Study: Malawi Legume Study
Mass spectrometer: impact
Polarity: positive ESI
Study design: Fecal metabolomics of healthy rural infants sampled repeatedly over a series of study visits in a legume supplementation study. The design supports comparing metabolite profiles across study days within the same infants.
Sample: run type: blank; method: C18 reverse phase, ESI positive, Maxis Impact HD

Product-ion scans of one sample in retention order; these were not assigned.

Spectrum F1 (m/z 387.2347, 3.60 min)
m, 5-25%: [84.9601, 96.8614, 158.0682, 203.0952, 221.9942, 257.9765, 309.9617, 324.8971, 334.1059, 335.9617, 359.4229, 368.0988, 370.0099]
vs, above 60% of base peak: [387.2373]

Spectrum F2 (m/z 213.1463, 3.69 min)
m, 5-25%: [84.9608, 125.0930, 147.9830, 149.9393, 155.1109, 176.9521, 186.9118, 188.9783]
vs, above 60% of base peak: [213.1461]

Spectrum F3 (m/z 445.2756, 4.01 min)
m, 5-25%: [202.8417, 229.1513, 239.9585, 257.1903, 257.8741, 300.9863, 318.9442, 333.9283, 348.4229, 371.0456, 427.9417, 443.2107, 443.3358]
vs, above 60% of base peak: [445.2814]

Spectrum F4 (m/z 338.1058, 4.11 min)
m, 5-25%: [99.0434, 171.1149, 194.9865, 196.9238, 251.1683, 275.9508, 285.1000, 304.0140, 308.2761, 313.2110, 318.8885, 319.7611, 328.9236]
vs, above 60% of base peak: [338.1068]

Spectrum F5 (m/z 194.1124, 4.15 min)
m, 5-25%: [137.0586, 183.0199, 190.9610]
s, 25-60%: [92.9602, 167.9865, 171.0641, 174.0231, 188.9409, 192.0013]
vs, above 60% of base peak: [135.0443]

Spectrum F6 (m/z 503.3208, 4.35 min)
m, 5-25%: [149.0632, 195.0213, 279.1725, 310.2398, 386.1488, 387.9024, 391.8941, 433.1429, 440.9048, 447.9882, 452.0423, 458.4807, 462.0478]
vs, above 60% of base peak: [503.3253]

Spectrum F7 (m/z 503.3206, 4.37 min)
m, 5-25%: [198.0007, 215.0263, 248.8455, 268.2165, 271.1129, 358.3889, 379.9216, 405.3456, 424.0097, 432.1947, 435.0348, 459.0311, 478.4498]
vs, above 60% of base peak: [503.3233]

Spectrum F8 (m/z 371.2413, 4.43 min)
m, 5-25%: [148.1196, 186.9228, 197.1209, 203.8910, 243.0196, 266.9362, 282.8780, 295.0551, 329.2339, 346.3717, 346.8805, 349.9822, 353.2045]
vs, above 60% of base peak: [371.2390]

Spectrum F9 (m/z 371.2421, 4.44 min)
m, 5-25%: [223.0999, 246.0711, 276.9880, 293.9971, 297.0107, 318.9451, 319.0024, 322.8895, 323.1798, 324.8516, 329.1958, 342.1654, 353.2226]
vs, above 60% of base peak: [371.2416]

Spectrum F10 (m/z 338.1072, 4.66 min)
m, 5-25%: [113.0677, 129.0334, 133.9259, 159.0224, 163.0278, 221.9667, 279.1304, 279.1528, 283.7021]
s, 25-60%: [201.0775, 280.1391, 307.1162, 315.0197]
vs, above 60% of base peak: [338.1035]

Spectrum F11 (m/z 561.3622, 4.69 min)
m, 5-25%: [117.0940, 234.9918, 277.0033, 394.9410, 408.4228, 416.5019, 443.7544, 451.3447, 454.5039, 457.9374, 473.5364, 489.5829, 502.4494]
vs, above 60% of base peak: [561.3668]

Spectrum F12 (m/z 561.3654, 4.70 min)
m, 5-25%: [228.9836, 251.8616, 260.9179, 312.0042, 446.5102, 453.0202, 518.7008, 524.5023, 528.5038, 539.0877, 540.5137, 548.9196, 555.2838]
vs, above 60% of base peak: [561.3599]

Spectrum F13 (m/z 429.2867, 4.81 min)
m, 5-25%: [197.0106, 197.0737, 268.9437, 281.9970, 328.0011, 343.0224, 382.0296, 384.0179, 386.9890, 388.9500, 394.8461, 397.0321, 427.0271]
vs, above 60% of base peak: [429.2863]

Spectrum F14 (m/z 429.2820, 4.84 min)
m, 5-25%: [138.0897, 149.0629, 160.9256, 199.0539, 201.1855, 313.9353, 314.9909, 318.0005, 329.0184, 363.1481, 371.7102, 379.3937, 387.2343]
vs, above 60% of base peak: [429.2868]

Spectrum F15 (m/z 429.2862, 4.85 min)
m, 5-25%: [136.9224, 149.0580, 165.0253, 187.1131, 233.9713, 274.8980, 280.9205, 305.9862, 360.0178, 360.6523, 375.4494, 381.0844, 385.0258]
vs, above 60% of base peak: [429.2834]

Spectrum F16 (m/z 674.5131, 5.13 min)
s, 25-60%: [125.0025, 479.5310, 567.4526, 635.0764]
vs, above 60% of base peak: [99.9920, 100.9450, 117.0856, 175.1309, 176.1436, 281.9880, 365.1482, 431.6800, 614.3979, 644.9174]

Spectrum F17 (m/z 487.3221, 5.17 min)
m, 5-25%: [181.0793, 197.0120, 210.9572, 227.0265, 235.0683, 278.8317, 325.8416, 334.9238, 412.9163, 428.8192, 435.0163, 438.1139, 440.9291]
vs, above 60% of base peak: [487.3233]

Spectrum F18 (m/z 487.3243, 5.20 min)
m, 5-25%: [172.0578, 173.1136, 288.0022, 309.2211, 313.2474, 316.6579, 331.1760, 401.3409, 401.9972, 413.9793, 449.2053, 458.0305, 465.0276]
vs, above 60% of base peak: [487.3279]

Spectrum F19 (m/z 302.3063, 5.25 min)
m, 5-25%: [88.0779, 107.0743, 149.1288, 164.9336, 176.0013, 224.0939, 231.9184, 252.9524, 261.0145, 266.9486, 267.8965, 292.9404, 295.9112]
vs, above 60% of base peak: [302.3087]

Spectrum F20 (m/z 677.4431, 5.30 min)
m, 5-25%: [140.0736, 171.0239, 217.1091, 217.1332, 463.9264, 481.8870, 487.2988, 488.9463, 518.9036, 575.9509, 614.8544, 617.3888, 653.3574]
vs, above 60% of base peak: [677.4449]

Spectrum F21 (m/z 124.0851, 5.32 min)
m, 5-25%: [120.9713]
vs, above 60% of base peak: [124.0865]

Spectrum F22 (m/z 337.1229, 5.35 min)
s, 25-60%: [106.0475, 117.0176, 143.0786, 188.1527, 321.2375, 332.8094]
vs, above 60% of base peak: [167.0355, 190.9773, 198.0131, 200.0563, 276.1441, 307.0282, 310.0805, 320.9968]

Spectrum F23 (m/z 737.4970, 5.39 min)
w, below 5%: [83.0217, 154.9322, 204.0848, 275.0242, 308.0318, 394.9542, 537.0869, 735.4519]
m, 5-25%: [89.0584, 194.9386, 223.0224, 668.9907, 696.0200]
vs, above 60% of base peak: [737.4998]

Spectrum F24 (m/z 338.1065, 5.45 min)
s, 25-60%: [286.0298, 312.1064]
vs, above 60% of base peak: [135.1249, 201.0148, 235.1670, 244.9122, 246.8091, 253.0332, 265.3194, 266.9489, 300.9756, 302.9932, 312.8624, 317.1979]

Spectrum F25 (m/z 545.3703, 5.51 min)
m, 5-25%: [115.9983, 184.0184, 227.0053, 292.9575, 294.9242, 313.2141, 433.0786, 455.2079, 469.1822, 496.5496, 502.4796, 521.5408, 543.2980]
vs, above 60% of base peak: [545.3624]

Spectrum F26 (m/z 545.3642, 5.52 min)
m, 5-25%: [114.9136, 315.0233, 348.1076, 354.6638, 404.0151, 410.8632, 447.1164, 477.5698, 490.9708, 504.5042, 509.0696, 517.9743, 533.9780]
vs, above 60% of base peak: [545.3700]

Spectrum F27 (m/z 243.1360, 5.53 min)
w, below 5%: [112.0446, 135.1153, 162.9206, 198.0291, 199.9921, 203.9748, 211.0568]
m, 5-25%: [177.0051, 178.9993, 188.1349, 215.0264, 221.0356, 240.0885]
vs, above 60% of base peak: [243.1350]

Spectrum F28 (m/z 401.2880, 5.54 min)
m, 5-25%: [250.9368, 264.9259, 265.2176, 283.1996, 285.2263, 339.0824, 358.1776, 359.2425, 377.7326, 387.1794, 390.8108, 391.0309, 399.3031]
vs, above 60% of base peak: [401.2877]

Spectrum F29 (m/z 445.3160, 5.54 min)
m, 5-25%: [155.0320, 252.0145, 302.1761, 313.2413, 314.9451, 356.0059, 359.8539, 362.9346, 383.4414, 430.4562, 441.1503, 443.2767, 443.3304]
vs, above 60% of base peak: [445.3135]

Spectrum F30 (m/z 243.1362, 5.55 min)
w, below 5%: [199.9933, 201.0421, 213.9742, 217.1613, 239.0893]
m, 5-25%: [141.1675, 161.9655, 168.9688, 217.1335, 224.0396, 231.1096]
vs, above 60% of base peak: [243.1385]

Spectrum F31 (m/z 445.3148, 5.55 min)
m, 5-25%: [116.9193, 128.0633, 149.0619, 193.0174, 195.0277, 250.9155, 259.0506, 272.9122, 321.0474, 349.8331, 383.1540, 384.9726, 443.3304]
vs, above 60% of base peak: [445.3124]

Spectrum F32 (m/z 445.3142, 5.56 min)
m, 5-25%: [143.9513, 151.1524, 196.1071, 300.9803, 318.9383, 373.0034, 401.1675, 403.9057, 405.1343, 409.0321, 419.1808, 433.6848, 438.1927]
vs, above 60% of base peak: [445.3140]

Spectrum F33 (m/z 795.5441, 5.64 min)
m, 5-25%: [184.0760, 305.8763, 414.2172, 443.0491, 467.0423, 470.0617, 491.1566, 538.5173, 548.3066, 663.1548, 748.0153, 772.5387, 787.3907]
vs, above 60% of base peak: [795.5500]

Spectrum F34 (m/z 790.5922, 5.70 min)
m, 5-25%: [483.3416, 561.8188, 651.3948, 662.0411, 671.7165]
s, 25-60%: [118.0982, 168.0413, 184.0716, 291.1495, 541.1912, 737.4772, 740.8375, 773.5428]
vs, above 60% of base peak: [790.5894]

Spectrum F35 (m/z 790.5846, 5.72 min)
s, 25-60%: [168.0359, 230.9055, 245.0244, 269.0197, 355.8355, 402.7487, 448.8371, 696.6907, 703.7708, 719.0295, 727.1938, 771.0235]
vs, above 60% of base peak: [184.0731, 790.5963]

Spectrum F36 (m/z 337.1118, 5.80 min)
w, below 5%: [80.9521, 85.0996, 116.0005, 120.0124, 138.0399, 168.0943, 204.9882, 237.1174, 268.1729, 291.2360, 334.0838]
m, 5-25%: [198.8663, 335.1821]
vs, above 60% of base peak: [337.1068]

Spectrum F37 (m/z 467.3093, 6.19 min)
w, below 5%: [112.0361, 135.0028, 159.1197, 175.1335, 287.0083, 341.2550, 413.1805]
m, 5-25%: [81.0306, 177.0186, 233.1500, 239.1833, 355.8383, 423.7255]
vs, above 60% of base peak: [467.3121]

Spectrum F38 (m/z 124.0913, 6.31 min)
vs, above 60% of base peak: [83.0588, 84.9587, 97.0370]

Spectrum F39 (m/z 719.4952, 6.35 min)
m, 5-25%: [148.0267, 184.0763, 206.9192, 237.0669, 242.9640, 312.2911, 314.0393, 327.3128, 417.6682, 431.0040, 480.0367, 621.1747, 670.0043]
vs, above 60% of base peak: [719.4948]

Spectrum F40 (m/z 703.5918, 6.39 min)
m, 5-25%: [80.9495, 173.0611, 185.0789, 256.8180, 325.2984, 334.9954, 440.1208, 473.1804, 566.1851, 627.0190, 644.0381, 649.1044, 694.9716]
vs, above 60% of base peak: [184.0734]

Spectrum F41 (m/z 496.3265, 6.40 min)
s, 25-60%: [99.1168, 106.0481, 117.0945, 155.0687, 241.1875, 336.3759, 347.1787, 381.1968, 410.8668, 421.2722, 443.3977, 460.0090, 473.5513]
vs, above 60% of base peak: [313.2794]

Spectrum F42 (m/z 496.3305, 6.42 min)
w, below 5%: [101.0677, 104.1085, 273.1664, 437.2397, 473.0586]
m, 5-25%: [170.1412, 308.8600, 314.2742, 394.2370, 395.2117, 432.1786, 493.2628, 494.3575]
vs, above 60% of base peak: [496.3307]

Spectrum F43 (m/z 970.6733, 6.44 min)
m, 5-25%: [151.0384, 217.0841, 463.2811, 735.7867, 937.0215]
s, 25-60%: [162.9186, 563.3693, 629.7685, 700.5616, 702.9713, 771.8120, 956.0850]
vs, above 60% of base peak: [501.5327, 970.6741]

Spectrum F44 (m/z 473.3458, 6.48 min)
m, 5-25%: [79.0670, 91.0641, 170.9742, 286.2474, 291.7121, 312.8438, 375.1049, 412.8288, 424.9029, 429.1629, 444.0818, 470.8001, 471.2884]
vs, above 60% of base peak: [473.3471]

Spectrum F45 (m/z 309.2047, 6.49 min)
w, below 5%: [155.0579]
m, 5-25%: [77.0054, 139.0323, 159.9650, 171.0156, 173.0402, 209.9113, 228.0561, 263.8980, 283.8497, 286.0645, 289.0641, 307.2321]
vs, above 60% of base peak: [309.2051]

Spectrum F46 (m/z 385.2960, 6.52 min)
s, 25-60%: [336.8623]
vs, above 60% of base peak: [87.9767, 101.0758, 173.0222, 174.0426, 190.1265, 249.0713, 299.0422, 325.1333, 383.0710, 383.2373]

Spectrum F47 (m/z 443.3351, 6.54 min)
m, 5-25%: [170.9969, 193.0065, 240.9700, 243.1389, 284.9599, 300.3279, 328.0659, 365.1711, 372.0560, 391.2333, 400.9860, 424.7071, 441.1975]
vs, above 60% of base peak: [443.3353]

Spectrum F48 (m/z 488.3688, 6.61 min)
m, 5-25%: [137.1322, 147.0026, 184.0776, 229.1478, 277.1316, 313.2804, 330.9923, 370.8708, 395.8528, 401.2378, 418.0900, 486.0333, 486.3630]
vs, above 60% of base peak: [488.3683]

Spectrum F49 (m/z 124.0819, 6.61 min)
m, 5-25%: [123.0896]
vs, above 60% of base peak: [124.0865]

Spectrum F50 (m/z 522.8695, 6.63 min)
s, 25-60%: [81.0296, 162.0437, 244.1760, 257.0491, 257.1700, 339.2872, 375.1003, 471.0042, 506.2935, 512.0989]
vs, above 60% of base peak: [142.0288, 215.1462, 341.2812, 487.3404]

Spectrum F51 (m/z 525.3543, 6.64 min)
w, below 5%: [99.9874, 268.2101, 505.3394]
m, 5-25%: [81.0287, 106.0470, 117.0907, 183.2159, 186.1251, 327.1971, 341.3124, 342.3139, 509.4092, 522.3455]
vs, above 60% of base peak: [525.3574]

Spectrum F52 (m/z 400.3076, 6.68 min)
m, 5-25%: [148.8987, 170.0404, 187.0947, 199.0657, 228.0554, 237.1210, 264.2744, 273.0126, 344.1864, 353.2368, 356.9922, 375.2442, 376.9332]
vs, above 60% of base peak: [400.3131]

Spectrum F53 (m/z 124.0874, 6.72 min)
w, below 5%: [99.9450]
vs, above 60% of base peak: [124.0879]

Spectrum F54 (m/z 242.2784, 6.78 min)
m, 5-25%: [121.0654]
s, 25-60%: [146.0570, 162.1034, 182.1150]
vs, above 60% of base peak: [85.0991]

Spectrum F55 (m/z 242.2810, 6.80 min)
w, below 5%: [149.8086]
m, 5-25%: [123.1205, 147.1129, 187.0927, 220.8102]
vs, above 60% of base peak: [242.2847]

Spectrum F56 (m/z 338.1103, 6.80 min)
m, 5-25%: [170.8607, 200.9569, 216.2366, 219.0211, 231.1350, 297.8642, 329.7610, 336.2654]
vs, above 60% of base peak: [338.1152]

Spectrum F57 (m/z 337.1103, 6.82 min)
w, below 5%: [149.0546, 225.0652, 244.1358, 290.2087, 302.1319]
m, 5-25%: [140.0684, 150.1095, 184.0712, 244.0282, 277.1598]
vs, above 60% of base peak: [337.1095]

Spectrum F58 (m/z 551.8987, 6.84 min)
vs, above 60% of base peak: [82.9466, 106.9724, 128.9569, 169.1270, 175.0926, 198.9930, 206.1198, 215.1487, 235.0061, 252.0138, 308.0370, 318.9207, 470.2707, 522.4043]

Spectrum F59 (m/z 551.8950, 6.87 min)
vs, above 60% of base peak: [117.0895, 175.1320, 189.0379, 206.8978, 207.9995, 215.1527, 244.1681, 294.2816, 313.0589, 369.3583, 411.1648, 516.9911, 543.8992, 551.8900]

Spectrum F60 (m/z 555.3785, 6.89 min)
m, 5-25%: [131.0736, 132.9852, 135.9725, 157.1015, 186.9497, 215.0271, 233.1743, 369.3398, 428.1977, 439.1244, 473.3780, 500.8300, 550.9902]
vs, above 60% of base peak: [555.3801]

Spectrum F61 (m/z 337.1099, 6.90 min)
w, below 5%: [99.0505, 140.9752, 181.0209, 198.8659, 265.1079, 278.8927, 278.9355, 282.2766]
m, 5-25%: [151.0751]
vs, above 60% of base peak: [337.1098]

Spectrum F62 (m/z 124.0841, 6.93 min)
w, below 5%: [88.0229, 90.9399, 102.9624, 116.9723]
vs, above 60% of base peak: [124.0866]

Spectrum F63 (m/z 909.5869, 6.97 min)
m, 5-25%: [158.9680, 202.0761, 243.0284, 279.2232, 281.0434, 283.8666, 307.1278, 352.0960, 355.1927, 826.7632, 829.7852, 863.5436, 905.6163]
vs, above 60% of base peak: [909.5870]

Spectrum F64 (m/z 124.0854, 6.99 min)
w, below 5%: [105.0438]
m, 5-25%: [97.0774, 113.9630]
vs, above 60% of base peak: [124.0867]

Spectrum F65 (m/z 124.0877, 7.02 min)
w, below 5%: [79.0519]
vs, above 60% of base peak: [124.0883]

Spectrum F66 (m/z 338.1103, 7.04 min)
m, 5-25%: [81.0696, 109.0258, 135.0017, 150.0912, 163.1525, 174.9543, 200.0730, 235.9252, 266.1643, 282.0383, 321.2280]
s, 25-60%: [288.7071, 303.3045]
vs, above 60% of base peak: [338.1063]

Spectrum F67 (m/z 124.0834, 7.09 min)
w, below 5%: [84.9434, 102.9707]
vs, above 60% of base peak: [124.0873]

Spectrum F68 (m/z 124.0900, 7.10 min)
w, below 5%: [96.0434]
vs, above 60% of base peak: [124.0883]

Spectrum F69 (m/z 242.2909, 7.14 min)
w, below 5%: [230.1152]
m, 5-25%: [160.0880, 186.9941, 225.1517]
vs, above 60% of base peak: [242.2873]

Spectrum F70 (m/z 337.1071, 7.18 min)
w, below 5%: [80.9450, 90.9778, 159.9685, 212.0593, 221.2044, 221.2244, 263.0478, 269.0012, 270.2320, 278.9821, 284.1409, 295.0474, 317.9338]
vs, above 60% of base peak: [337.1071]

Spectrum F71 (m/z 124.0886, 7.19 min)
w, below 5%: [101.9509, 113.9582, 115.9650, 117.9591]
m, 5-25%: [88.8605]
vs, above 60% of base peak: [124.0872]

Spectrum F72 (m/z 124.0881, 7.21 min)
m, 5-25%: [123.0915, 124.0387]
vs, above 60% of base peak: [124.0870]

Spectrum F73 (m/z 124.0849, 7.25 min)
w, below 5%: [112.0393, 121.0275]
vs, above 60% of base peak: [124.0874]

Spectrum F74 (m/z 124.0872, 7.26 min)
m, 5-25%: [107.0609]
vs, above 60% of base peak: [124.0863]

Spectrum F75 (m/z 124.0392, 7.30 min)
s, 25-60%: [84.0437, 113.9465]
vs, above 60% of base peak: [115.9751]

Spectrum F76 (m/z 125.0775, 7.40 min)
w, below 5%: [124.0409, 124.0656]
m, 5-25%: [125.0772, 125.0925]
vs, above 60% of base peak: [124.0869]

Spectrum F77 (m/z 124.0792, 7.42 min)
vs, above 60% of base peak: [102.9581, 107.0559, 113.9298]

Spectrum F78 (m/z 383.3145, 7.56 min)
w, below 5%: [114.1309, 244.8495]
m, 5-25%: [199.0569, 199.1499, 200.8577, 216.0944, 227.1094, 287.7740, 300.1229, 311.1825, 338.3440, 362.8108, 381.1410]
vs, above 60% of base peak: [383.3158]

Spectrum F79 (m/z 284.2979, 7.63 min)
w, below 5%: [82.9387, 102.0932, 125.0962, 130.0944, 151.0729, 158.1265, 186.1850, 190.2010, 216.9271, 223.2007, 237.0454, 276.7955]
m, 5-25%: [81.0732]
vs, above 60% of base peak: [284.2976]

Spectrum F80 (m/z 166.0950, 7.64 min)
m, 5-25%: [123.0928, 149.1100]
s, 25-60%: [148.0891]
vs, above 60% of base peak: [124.0860, 125.0907]

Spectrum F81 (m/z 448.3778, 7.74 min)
m, 5-25%: [80.9488, 97.0650, 107.9673, 127.1130, 139.0788, 187.0706, 237.0433, 287.8260, 293.9860, 322.7984, 391.1746, 445.2338, 446.2229]
vs, above 60% of base peak: [448.3741]

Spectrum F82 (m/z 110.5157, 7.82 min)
m, 5-25%: [87.0041, 100.0151]
s, 25-60%: [88.0056, 89.0018, 96.0068, 98.0089]
vs, above 60% of base peak: [97.0105, 106.0143]

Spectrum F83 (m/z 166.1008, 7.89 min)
m, 5-25%: [80.9491, 83.0596, 84.0444, 125.0784, 150.0311, 150.0643]
vs, above 60% of base peak: [124.0881, 166.0994]

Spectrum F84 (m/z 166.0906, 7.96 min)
m, 5-25%: [121.0766, 123.1006, 125.0902, 148.0866, 149.0726]
vs, above 60% of base peak: [124.0882]

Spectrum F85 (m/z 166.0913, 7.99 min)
w, below 5%: [84.0447, 125.0634, 125.8873, 148.0929]
m, 5-25%: [81.0436, 83.0520, 109.0829, 125.0845, 138.0656]
vs, above 60% of base peak: [124.0861]

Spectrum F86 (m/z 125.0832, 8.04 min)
vs, above 60% of base peak: [78.1099, 83.0614, 84.0606, 115.9676]

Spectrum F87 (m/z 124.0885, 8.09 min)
w, below 5%: [83.0597, 84.0458, 99.9349, 107.0596]
vs, above 60% of base peak: [124.0863]

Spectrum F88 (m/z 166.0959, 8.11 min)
m, 5-25%: [84.0467, 125.0876, 148.0914, 150.0593]
vs, above 60% of base peak: [124.0878, 166.0991]

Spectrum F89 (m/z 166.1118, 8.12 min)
m, 5-25%: [80.9462, 84.0429, 108.0569, 125.0742, 125.0927, 134.9813, 138.0972]
vs, above 60% of base peak: [124.0871]

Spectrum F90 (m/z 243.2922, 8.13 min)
s, 25-60%: [86.0967, 107.9523, 183.1778, 185.8919, 186.8907, 200.0567, 224.1719, 228.8913]
vs, above 60% of base peak: [184.8867]

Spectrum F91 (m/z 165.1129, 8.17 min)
m, 5-25%: [94.0622, 107.0469, 108.0791, 125.0687, 133.9699, 149.0946]
s, 25-60%: [148.0851, 165.1120]
vs, above 60% of base peak: [124.0854]
